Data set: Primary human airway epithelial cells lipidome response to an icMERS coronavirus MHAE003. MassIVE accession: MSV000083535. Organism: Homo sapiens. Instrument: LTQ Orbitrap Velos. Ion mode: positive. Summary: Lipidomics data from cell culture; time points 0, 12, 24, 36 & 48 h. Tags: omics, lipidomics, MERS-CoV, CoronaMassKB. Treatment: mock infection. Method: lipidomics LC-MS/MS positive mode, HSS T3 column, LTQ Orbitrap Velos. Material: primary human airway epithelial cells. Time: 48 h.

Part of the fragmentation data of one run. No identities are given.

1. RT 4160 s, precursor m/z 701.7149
683.9718	100
665.9078	12
683.1195	11
491.6618	8
477.5734	7
603.8528	7
281.3411	7
421.6647	6
643.9112	6
631.8735	6
519.7228	6
533.7678	6
547.8503	6
645.9008	6
575.8701	6
561.7930	5
656.0458	5
617.8870	5

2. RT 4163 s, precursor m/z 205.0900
187.2056	100
164.0586	85
163.1705	81
177.1781	35
109.1053	25
69.9986	22
68.0831	14
188.1406	12
147.0663	11
121.1081	11

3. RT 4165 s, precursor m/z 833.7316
562.7246	100
817.0183	58
548.6960	55
561.6967	40
534.6882	28
547.6566	24
574.7798	17
533.6357	17
536.6854	17
575.7279	17
816.0676	17
576.7103	14
535.7234	14
602.7416	8
563.7032	7
590.6970	7
564.7338	6
573.7729	5

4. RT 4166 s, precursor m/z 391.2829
149.0737	100
279.2502	99
113.1053	31
167.0816	22
261.2596	18
374.3134	2
334.4049	2
333.4118	2
349.7810	1
207.1903	1
205.2515	1
251.2886	1
181.1814	1
195.0672	1

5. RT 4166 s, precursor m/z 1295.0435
1277.6487	100
1043.1987	82
1276.6808	75
1021.9280	62
1235.4897	49
1087.0824	44
1042.1643	40
708.7007	39
957.1597	39
1183.2688	38
1134.2162	37
1038.3214	36
1232.6411	36
682.9277	35
710.5128	35
1060.7507	34
1278.5585	33
664.6089	33

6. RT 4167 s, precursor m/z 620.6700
602.7711	100
603.8948	76
522.7963	12
585.8865	12

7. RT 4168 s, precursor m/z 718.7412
701.9054	100
700.9594	24
577.7196	23
683.9496	7
700.0261	5
662.8615	4
687.0175	4
184.1547	4
683.0684	2
524.7580	2
685.9777	2
660.8744	2
661.9459	2
702.7904	2
665.8777	1
658.8878	1
575.9185	1
434.4968	1

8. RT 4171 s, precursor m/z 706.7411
184.0732	100
706.7435	76
622.6845	7
109.1012	7
688.7332	5
123.1168	5
95.0857	4
97.1012	3
660.7034	3
185.0769	2
351.3637	2
632.7097	2
130.0868	2
137.1315	2
366.3686	2
300.3268	2
111.1171	1
674.6794	1

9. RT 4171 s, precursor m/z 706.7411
671.9552	100
689.9508	35
689.0038	30
654.0146	14
622.9976	10
184.1486	7
688.0129	7
671.0436	5
633.0648	3
646.9578	3
674.9896	3
660.9591	2
633.9203	2
613.9098	2
672.9052	2
670.0536	2
674.0189	2
185.0048	2

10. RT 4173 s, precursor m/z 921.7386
904.9792	100
600.7063	36
904.0375	30
602.7032	27
599.6864	26
601.7250	26
624.6776	19
626.7504	15
623.6996	13
625.7267	11
862.0247	11
887.0273	11
552.8711	10
576.6835	9
862.9014	9
650.7861	9
622.7297	9
597.7119	8

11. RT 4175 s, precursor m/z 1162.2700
581.6417	100
580.6389	49
582.6450	48
563.6324	2
324.3619	1

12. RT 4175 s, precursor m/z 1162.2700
581.8615	100
580.9125	53
582.8381	50
583.4963	2

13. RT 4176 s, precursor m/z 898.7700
184.0729	100
601.5087	13
600.5048	12
95.0855	5
109.1011	3
599.5010	3
264.2397	2
125.0001	2
263.2354	2
121.1012	2
123.1167	1
93.0700	1
161.1316	1
97.1004	1

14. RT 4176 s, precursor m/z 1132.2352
580.6385	100
552.6071	98
296.3309	22
324.3621	6
562.6298	6
534.5973	6
268.2998	4
352.3939	4
300.3253	2

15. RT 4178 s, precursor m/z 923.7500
865.9269	100
907.0142	47
906.1937	35
601.8522	13
602.7797	13
580.9113	12
600.7107	12
625.8431	12
581.9658	11
905.2606	11
627.8340	11
552.8826	9
889.1251	9
603.8538	8
599.7821	8
626.9695	7
868.0776	7
578.7830	7

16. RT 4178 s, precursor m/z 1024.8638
561.7491	100
686.8412	32
714.7677	17
784.9866	13
1007.2025	11
543.7366	6
589.8358	4
463.8704	2
436.4833	2
712.9650	2
606.9512	2
562.7468	2
760.8926	1
376.4432	1
588.8118	1

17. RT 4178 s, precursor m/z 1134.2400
581.6413	100
553.6102	97
552.6071	51
582.6445	49
580.6390	47
554.6138	43
296.3304	4
297.3351	2
325.3673	2
94.0033	1
974.7557	1
382.1786	1
573.6221	1
1033.5236	1
322.6822	1
689.1291	1
278.8883	1
763.9504	1

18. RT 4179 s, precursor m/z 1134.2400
581.9003	100
553.8535	90
582.8805	50
552.8713	49
580.8844	47
554.8523	45
555.7672	2
583.5324	2
535.8287	1

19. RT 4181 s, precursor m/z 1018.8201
1001.2365	100
1000.2180	73
878.0859	52
958.9343	48
842.1082	44
959.8767	34
617.8293	34
943.3248	33
762.7551	29
983.1072	28
618.7482	27
968.1282	26
944.9707	25
736.0168	24
984.3267	23
779.8793	22
950.3048	21
645.8820	20

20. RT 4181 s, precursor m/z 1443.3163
1426.8403	100
1415.9246	76
1118.5278	60
867.1232	55
1190.5787	53
1386.6754	49
1178.4812	48
870.0669	47
871.8618	45
550.5686	42
288.2449	34
855.9293	31
870.8826	30
376.4153	30
1075.0201	30
867.8911	29
814.8442	28
581.6254	28

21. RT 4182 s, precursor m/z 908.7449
891.9421	100
863.9990	30
874.0547	19
599.7082	17
823.9639	12
637.8145	12
613.9183	12
851.0958	12
589.7678	12
609.7986	12
611.7565	11
197.1329	10
575.8391	10
890.3180	7
623.8697	7
585.8417	5
587.7811	5
625.8479	5

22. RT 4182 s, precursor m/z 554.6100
554.6143	100
297.3347	44
296.3312	34
535.6005	25
536.6039	6
301.3295	5
298.3377	5
300.3260	4

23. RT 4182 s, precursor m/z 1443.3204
1425.7288	100
862.1107	88
1426.7258	62
1424.8688	61
1016.1259	53
863.8831	51
1411.7144	49
841.8048	45
1408.5001	43
1344.1749	43
836.9551	41
861.2439	38
857.2041	37
1160.5820	36
962.9064	36
938.6049	34
866.7722	33
1331.8082	33

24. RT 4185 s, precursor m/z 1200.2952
620.9408	100
580.9272	50
597.7623	42
596.8272	41
1182.3051	29
613.8916	23
1141.1650	21
1183.3092	16
852.0521	15
625.9451	13
864.2047	11
1140.1997	11
838.1241	11
974.2069	11
929.1335	9
771.0826	8
1054.0916	8
587.6931	7

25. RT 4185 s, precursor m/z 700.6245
683.8323	100
582.8671	67
583.8355	30
581.8931	23
683.0441	20
681.9776	7
390.4593	4
580.9130	4
364.3826	4
684.4534	4
665.6506	2
537.7833	2
642.8966	1
572.9049	1
568.9229	1
672.5039	1

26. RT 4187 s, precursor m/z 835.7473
780.9851	100
819.1896	36
777.5376	21
820.1378	17
537.7292	11
564.7176	11
563.6694	10
576.8436	9
498.6815	8
526.7469	8
779.0413	7
802.1031	6
779.9921	6
544.7455	6
724.8422	6
516.7521	6
208.1712	5
508.7462	5

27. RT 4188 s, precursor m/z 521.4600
211.2617	100
447.7018	28
135.1592	26
183.1965	23
121.1326	18
503.8191	17
212.0764	12
502.6950	11
465.7112	8
238.2264	6
286.0408	6

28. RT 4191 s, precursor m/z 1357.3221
778.1053	100
776.9878	48
947.1542	46
808.8555	44
1005.3058	30
784.7371	29
1339.6893	27
1021.9001	26
684.9020	25
1105.2256	23
1038.9493	23
816.1437	19
729.4281	18
612.5893	17
724.1964	17
1012.1545	16
1340.6084	16
675.8051	15

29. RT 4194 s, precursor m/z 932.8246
915.3401	100
916.1451	89
898.1661	43
611.9297	42
914.5023	29
675.8732	26
639.8334	25
884.0400	21
875.1067	19
633.6106	16
659.8666	14
631.8313	14
609.8038	13
581.0765	12
897.2323	11
870.3054	11
661.8868	10
886.2531	10

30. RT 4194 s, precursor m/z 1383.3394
1365.6191	100
795.8779	35
1327.9181	30
1361.5444	28
1080.4640	23
1351.6364	23
1075.3967	22
388.2176	20
547.6929	19
1366.2437	19
608.8101	17
1258.0724	17
352.1664	16
1324.2198	15
1108.4885	15
1121.8802	15
1015.0662	14
1161.9176	13

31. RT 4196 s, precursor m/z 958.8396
942.0916	100
941.2413	44
637.8471	37
924.0961	34
635.8073	31
940.3641	29
625.7756	22
639.8298	16
659.7157	12
618.8041	11
701.7938	10
896.0415	9
699.7682	9
661.7324	9
906.2883	8
923.2034	8
773.9755	8
685.6086	8

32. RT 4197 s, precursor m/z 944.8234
927.1786	100
928.1155	78
605.7638	64
910.0151	62
645.7673	43
926.1876	32
643.8210	25
577.8542	16
629.9182	13
631.8898	11
885.0946	11
856.3457	9
826.0116	9
887.0684	8
916.2430	7
871.1318	7
673.8787	6
901.0031	6

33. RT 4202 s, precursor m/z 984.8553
967.2821	100
968.1222	52
950.2571	50
966.2102	36
661.8428	18
949.5182	14
577.8519	12
701.8732	11
663.8187	10
925.3225	9
924.5769	8
947.6178	8
927.3271	8
855.2784	8
921.2360	7
699.8716	7
957.3809	7
451.1826	6

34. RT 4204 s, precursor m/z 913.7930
896.1663	100
895.1663	64
897.2344	50
566.8123	23
878.2041	22
633.8078	21
631.8948	19
850.8562	17
657.6910	15
856.0970	13
575.6909	11
630.9468	10
659.7451	9
858.0364	9
603.7775	9
565.6989	8
756.1519	8
601.7977	7

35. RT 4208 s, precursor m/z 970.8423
953.2426	100
952.3007	60
954.2131	29
911.2501	21
910.3691	14
603.7932	13
631.8711	12
671.8760	11
575.8312	9
925.2299	9
627.7708	9
935.3282	8
630.8884	7
908.1849	7
669.7252	7
913.3519	7
936.1287	7
666.8193	6

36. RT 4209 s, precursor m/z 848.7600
577.7245	100
832.0160	96
576.7290	83
550.7041	62
549.7015	62
551.7060	59
575.7163	54
548.7157	45
603.7470	26
574.7128	24
602.7340	18
547.6912	14
605.7238	12
813.9764	11
604.7478	9
573.7244	9
578.8315	6
601.7054	5

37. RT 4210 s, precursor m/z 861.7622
845.0432	100
844.4047	65
591.7474	64
575.7241	55
549.7667	50
590.7654	49
592.7914	43
552.7604	34
565.7845	31
547.6583	28
605.6998	28
551.6697	27
576.7264	27
550.7344	27
537.6633	26
563.7480	25
573.8472	23
574.8156	22

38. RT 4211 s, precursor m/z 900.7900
884.0566	100
883.0087	73
602.7217	45
601.7223	40
603.7357	35
600.7172	34
576.7063	25
577.7101	20
575.7272	16
629.8470	12
599.7484	12
628.7440	11
574.8235	8
866.0385	7
578.7421	6
627.7694	5
604.7269	4
865.0444	4

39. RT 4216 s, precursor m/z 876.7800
860.0425	100
577.7355	42
578.7499	36
604.7563	33
576.7133	29
603.7498	25
605.7592	25
579.7358	21
575.7500	18
859.1393	12
842.0273	11
602.7913	10
597.7257	8
574.7551	6
623.7428	6
601.7677	5
595.7632	5
551.7625	4

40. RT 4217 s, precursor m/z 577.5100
502.7285	100
135.1508	79
503.7188	65
520.7763	51
263.3120	51
151.1867	42
121.1103	36
137.1739	34
558.7892	33
559.7238	32
267.3294	32
123.1409	32
521.6879	31

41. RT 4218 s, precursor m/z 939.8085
939.7974	100
580.6239	8
683.5454	8
917.1367	7
878.5702	7
936.4994	7
297.9408	7
261.0348	7
396.4270	6
721.0322	6
123.0174	6
115.0384	6
91.9894	6
296.7573	6

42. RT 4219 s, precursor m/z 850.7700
834.0809	100
578.7048	95
579.7382	83
577.7241	79
551.6906	64
552.7137	61
550.7017	56
576.7010	53
580.7300	34
549.6853	33
553.7321	31
581.7886	30
605.7569	28
606.8270	28
575.7275	26
607.8589	22
816.1166	20
833.0854	19

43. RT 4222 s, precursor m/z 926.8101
908.9978	100
910.0786	85
602.7609	42
628.7582	28
603.7466	28
601.7616	24
626.7679	21
627.7951	20
629.7449	19
579.8340	15
604.7677	11
600.7494	10
625.7669	10
891.0380	9
892.1150	8
495.5845	8
655.7950	7
465.5712	7

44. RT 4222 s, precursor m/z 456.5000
396.4135	100
409.7308	87
398.4365	77
400.8485	72
378.3736	66
439.4934	63
410.7586	62
171.1982	55
384.4543	39
353.3333	34
437.5378	31
304.2537	25
393.7981	22
402.6754	20
305.7834	19
429.5060	18
316.8365	16
389.0254	15

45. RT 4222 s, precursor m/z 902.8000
184.0728	100
603.5218	59
604.5236	55
602.5174	53
95.0858	49
605.5207	43
595.4716	40
109.1011	39
857.5099	38
340.2921	34
355.9189	33
591.6114	32
378.1900	30
624.5075	30
622.8102	30
93.0698	28
101.0840	28
459.2454	28

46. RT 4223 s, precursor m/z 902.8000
886.0486	100
603.7531	28
602.7461	26
604.7695	24
623.7205	20
885.1019	17
601.7302	15
605.7719	13
621.7048	9
868.1396	8
649.7431	7
630.7830	7
595.6979	6
577.7927	6
600.7368	6
629.7526	6
596.7294	5
631.7957	5

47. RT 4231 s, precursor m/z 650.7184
633.9100	100
633.1024	54
632.1893	7
153.1698	3
139.1652	3
594.7227	2

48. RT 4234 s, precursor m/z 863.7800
847.0265	100
564.7073	54
563.7063	45
565.6854	43
591.7541	42
577.6923	42
845.9226	42
525.6282	40
592.7183	37
590.7230	34
578.7344	33
566.6927	31
562.7131	29
553.7693	24
543.7542	23
589.7161	22
339.3864	20
576.7169	20

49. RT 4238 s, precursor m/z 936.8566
902.0706	100
920.0553	75
637.7424	62
613.7075	28
603.7233	28
627.7330	20
615.7581	18
677.7346	17
919.3414	11
601.6914	10
641.7295	10
663.8781	8
651.7392	7
617.8518	6
577.7009	6
918.3134	6
563.7186	5
611.7385	5

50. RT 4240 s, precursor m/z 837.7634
821.0780	100
526.7148	69
550.8633	62
524.8529	54
565.7867	52
791.7915	50
761.8492	43
499.7454	41
500.6624	40
523.7367	37
556.6940	37
782.4546	36
544.6594	35
549.7726	33
821.9977	30
539.7051	29
508.6917	27
593.8144	26

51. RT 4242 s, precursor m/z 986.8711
969.2045	100
970.2156	98
968.2727	48
952.2603	46
927.2052	31
885.2493	20
663.9827	20
643.9230	16
955.1653	14
729.4100	14
744.9865	13
555.7122	13
786.9874	12
930.3229	12
646.8895	12
661.5099	11
944.1334	11
491.8691	11

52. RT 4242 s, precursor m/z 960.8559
944.0975	100
943.2385	52
926.0312	40
942.3226	17
925.2694	15
577.8988	9
639.7872	8
578.8658	8
678.9094	8
608.1710	7
703.9147	7
898.2037	7
901.7314	6
661.9905	6
919.2328	6
677.6807	6
831.0219	6
673.7388	6

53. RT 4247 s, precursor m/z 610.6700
592.0026	100
592.9744	7

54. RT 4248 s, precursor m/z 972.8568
956.2539	100
955.2841	82
957.2925	66
939.4076	51
938.6083	33
576.8414	31
928.2825	23
914.1604	22
916.2157	21
958.3110	21
565.9242	20
434.7179	20
887.2277	19
854.2657	18
882.9601	17
915.3152	17
605.5519	16
899.3424	15

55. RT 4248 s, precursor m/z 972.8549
955.2418	100
956.2146	70
938.2330	45
954.0869	34
575.7869	23
603.7574	19
898.8246	13
915.0836	12
576.7391	11
917.3527	11
629.8079	10
791.1371	9
963.9412	9
673.7812	9
913.0604	8
887.2775	8
927.5145	8
936.6002	7

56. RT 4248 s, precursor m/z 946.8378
930.2528	100
931.2303	65
929.3895	54
607.5039	26
889.2446	24
888.1471	22
576.7339	21
678.9839	19
691.9518	19
547.7257	17
575.8395	16
577.9000	15
578.8339	15
913.2495	14
750.0480	14
638.7298	13
605.8167	13
872.1000	13

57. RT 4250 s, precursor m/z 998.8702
981.0211	100
939.3112	15
982.2449	11
962.1493	10
887.8898	9
940.3250	9
735.1224	9
629.7155	9
942.6848	7
786.0116	7
589.8326	6
953.1829	6
976.4712	6
752.6892	6
512.7202	6
573.6884	5
646.0684	5
966.4347	5

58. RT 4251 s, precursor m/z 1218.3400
609.6727	100
610.6763	52
608.6689	49
296.3307	12
352.3932	9
353.3965	8
297.3341	7
591.6627	7
590.6580	4
592.6650	4
354.4001	2
357.3898	1

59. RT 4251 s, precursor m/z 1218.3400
609.9364	100
609.0007	53
610.8695	46
611.5791	2

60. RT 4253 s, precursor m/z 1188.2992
609.6729	100
608.6688	100
580.6385	97
581.6413	96
296.3309	3
352.3945	2
563.6321	2
590.6614	1
297.3343	1
562.6263	1
591.6545	1
985.4232	1
811.6462	1

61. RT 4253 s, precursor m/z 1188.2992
609.8893	100
581.8687	98
608.9139	93
580.8845	88
610.8318	3
583.0610	2
562.9274	1
563.8789	1

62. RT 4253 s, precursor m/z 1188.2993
608.6691	100
580.6384	94
296.3308	15
352.3932	13
324.3618	7
562.6275	6
590.6578	5
268.2997	3
300.3258	2
356.3895	1

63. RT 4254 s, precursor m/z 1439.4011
1401.4127	100
853.7443	93
1350.8749	77
833.2620	73
1429.3085	68
1327.5001	61
1298.8223	59
1351.7229	57
792.8578	57
1411.9385	56
1308.8210	50
658.9615	49
1004.4563	48
420.9102	46
1150.9464	45
1200.5806	43
726.5653	43
667.5077	43

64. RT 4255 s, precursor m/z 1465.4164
1447.8485	100
1319.5044	67
1396.6793	62
1388.4335	38
1433.9933	36
1126.4895	34
1406.6727	33
1324.5703	33
1397.9164	32
978.1348	30
1232.5029	28
1121.4191	28
864.8256	27
1219.5842	27
938.7224	26
1328.6251	26
1152.4521	25
299.8553	25

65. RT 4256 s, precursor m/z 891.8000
874.0532	100
592.8190	70
875.0258	55
609.8666	41
591.7512	32
576.7921	32
575.8132	31
577.5856	29
599.8459	25
831.9376	21
808.0187	18
857.1810	18
635.8215	18
585.8605	17
550.8077	14
553.7269	14
623.7915	13
620.8206	12

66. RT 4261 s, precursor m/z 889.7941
590.7260	100
873.0454	54
589.7074	51
604.7583	46
603.7654	24
592.7367	19
602.7366	15
591.7718	10
601.7725	9
618.7800	8
872.2603	8
564.7716	7
576.8261	7
855.1129	6
575.8251	5
617.9105	3
565.7371	3
579.7365	3

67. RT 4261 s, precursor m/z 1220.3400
610.6759	100
609.6721	70
611.6790	68
612.6828	15
608.6685	15
353.3968	11
297.3344	10
352.3934	9
296.3307	9
592.6654	8
593.6710	5
354.4012	5
591.6588	5
298.3384	3
590.6605	3
581.6392	2
733.5170	2
357.4031	2

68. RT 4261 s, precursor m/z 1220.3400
610.9058	100
611.9006	67
609.9290	67
612.8818	18
608.8909	16

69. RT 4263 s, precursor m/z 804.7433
547.6447	100
787.0896	81
521.7777	45
610.9271	35
788.0778	34
609.9619	24
520.9052	18
535.7783	18
769.2020	17
770.1156	14
773.1436	11
533.7861	10
663.7278	9
747.0663	9
728.1880	8
659.1774	8
563.9041	7
777.1421	7

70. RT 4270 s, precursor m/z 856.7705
184.0730	100
264.2677	12
236.2579	5
431.8314	5
674.3566	5
123.1157	5
572.2652	5
124.9984	5
787.8270	5
171.8693	5
109.1012	5
789.5911	4
362.0313	4
252.8700	4
306.8225	4
697.5130	4
425.3353	4
186.9874	4

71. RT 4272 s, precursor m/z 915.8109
899.0721	100
616.7273	89
615.7181	44
630.7800	28
604.7935	27
898.1683	26
590.7172	22
589.7109	16
603.7330	15
629.7444	14
618.7693	14
602.7215	11
881.0370	11
601.7091	8
632.8796	8
617.7736	7
633.8390	6
897.1957	5

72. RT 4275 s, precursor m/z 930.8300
914.0884	100
606.7529	34
649.7943	31
605.7574	28
913.0778	27
629.7800	21
607.7448	20
630.8116	19
631.8369	16
604.7570	15
625.7570	15
896.1134	9
628.7900	9
603.9297	6
632.8108	6
658.8657	6
651.7261	5
633.8854	4

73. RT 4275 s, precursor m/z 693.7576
676.8915	100
675.9410	26
675.2308	11
608.8618	7
647.0120	5
647.9074	4
658.8894	4
649.2144	4
635.8837	3
632.8803	3
384.6930	3
370.4345	3
678.2405	2
617.6985	2
651.8365	2
633.6943	2
339.3638	2
620.6799	2

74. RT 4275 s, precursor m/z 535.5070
281.3306	100
517.7299	69
282.3389	32
516.8856	18
518.8658	15
